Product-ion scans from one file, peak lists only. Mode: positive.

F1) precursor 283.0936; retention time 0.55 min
283.095 53
268.072 100

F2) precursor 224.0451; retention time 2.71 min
224.045 76
199.008 8
197.058 45
196.050 61
195.042 37
185.844 3
173.956 3
169.062 7
168.056 100
164.835 3
163.168 3
162.197 3
141.069 9
140.061 11
123.110 3
110.922 3
75.907 3
56.892 3

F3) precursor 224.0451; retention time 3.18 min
224.045 67
220.188 3
205.921 3
199.006 5
197.058 52
196.807 4
196.050 65
195.042 39
169.063 8
168.055 100
155.889 4
141.068 7
140.061 11
122.141 4
112.027 3
105.056 3
93.100 3
88.966 3

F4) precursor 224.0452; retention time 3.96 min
224.045 44
199.005 2
198.030 2
197.058 100
196.050 38
195.042 21
169.062 6
168.055 59
141.069 7
140.061 5

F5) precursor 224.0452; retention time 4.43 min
224.045 42
197.058 100
196.050 37
195.043 22
180.877 2
169.062 5
168.056 58
141.069 4
140.061 6
88.124 2

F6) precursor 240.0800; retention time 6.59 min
240.077 16
226.056 37
225.053 100
223.979 5
213.090 5
212.083 6
199.009 6
198.062 12
197.058 65
186.222 5
181.012 5
172.087 12
151.058 5
151.038 20
93.059 6
77.873 5
69.033 5
68.096 5

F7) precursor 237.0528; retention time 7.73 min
237.053 100
232.797 3
210.057 3
209.058 25
205.816 3
199.032 4
199.011 14
198.909 3
197.043 3
181.063 4
169.928 3
123.871 3
97.919 3
89.014 3
88.056 3
87.884 3
72.923 3
64.057 3

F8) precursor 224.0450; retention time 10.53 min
224.045 71
221.817 3
199.007 5
197.058 52
196.050 62
195.043 36
179.156 3
169.062 5
168.056 100
153.845 4
141.069 7
140.061 10
139.053 3
131.874 4
120.008 4
106.027 3
86.984 3
69.021 3

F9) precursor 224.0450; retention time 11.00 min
224.045 75
207.042 3
199.010 8
197.058 57
196.050 67
195.042 37
169.063 7
168.055 100
166.907 4
159.186 4
148.972 3
141.068 10
140.060 10
130.982 4
128.144 3
102.028 3
77.874 4
50.918 3

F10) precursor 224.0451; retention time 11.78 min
224.045 40
204.058 2
197.058 100
196.050 36
195.042 22
169.063 6
168.055 55
141.069 6
140.061 5
132.904 2
81.008 2

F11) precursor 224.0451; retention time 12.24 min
224.045 41
201.252 3
199.012 2
197.058 100
196.050 35
195.042 20
177.835 2
169.063 3
168.055 54
141.069 5
140.061 5
139.089 2

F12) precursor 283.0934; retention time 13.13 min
283.095 66
268.072 100

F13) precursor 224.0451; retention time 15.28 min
224.045 74
197.058 50
196.050 67
195.042 39
191.005 4
189.118 3
184.208 4
169.063 7
168.055 100
167.967 4
154.057 4
141.069 7
140.061 9
106.054 4
86.978 4
76.096 4
76.080 4
67.963 4

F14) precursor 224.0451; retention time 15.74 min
224.045 76
198.916 4
197.058 50
196.050 68
195.042 40
169.062 5
168.056 100
159.150 4
141.069 7
140.061 9
129.032 4
99.963 3
58.060 3

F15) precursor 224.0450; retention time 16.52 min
224.045 42
221.835 2
197.058 100
196.050 37
195.042 23
169.063 5
168.055 53
154.041 2
148.997 2
141.069 6
140.061 5
90.919 2
84.889 3
68.959 2

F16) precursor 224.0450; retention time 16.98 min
224.045 43
215.027 2
197.058 100
196.050 39
195.042 20
169.059 5
168.055 58
153.957 2
153.151 2
141.068 5
140.061 5
128.145 2

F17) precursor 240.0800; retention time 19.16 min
240.076 14
226.056 36
225.053 100
211.073 12
198.993 9
198.061 10
197.058 63
189.178 6
188.884 6
172.087 16
151.037 21
128.046 5
121.052 5
106.119 5
106.079 5
84.087 6
71.951 5
70.050 6

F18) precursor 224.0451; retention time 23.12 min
224.045 72
207.045 4
203.124 4
198.994 4
197.058 53
196.050 65
195.042 39
190.773 3
169.063 8
168.055 100
141.069 7
140.061 10
114.074 4
99.929 3
91.925 4
81.025 4
70.002 3
59.934 3

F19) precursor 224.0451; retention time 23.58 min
224.045 72
199.067 4
197.058 57
196.050 63
195.043 37
171.045 4
169.063 7
168.174 3
168.056 100
159.004 4
145.840 4
141.069 6
140.061 11
132.117 3
121.112 5
109.873 4
73.884 4
65.936 4

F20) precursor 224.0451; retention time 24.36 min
224.045 39
200.863 2
198.984 2
197.058 100
196.050 34
195.042 19
169.063 5
168.055 53
162.881 2
141.069 7
140.060 6
79.954 2
69.923 2

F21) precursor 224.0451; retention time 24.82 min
224.045 37
199.123 2
198.986 4
197.058 100
196.050 35
195.042 20
169.063 5
168.055 55
162.821 2
141.068 6
140.061 6
116.135 2

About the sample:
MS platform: LTQ Orbitrap
This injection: extract: 75% methanol with 0.1% formic acid; run type: standard; material: polyphenol standard compound
Project: MSn study of polyphenol standards
Accession: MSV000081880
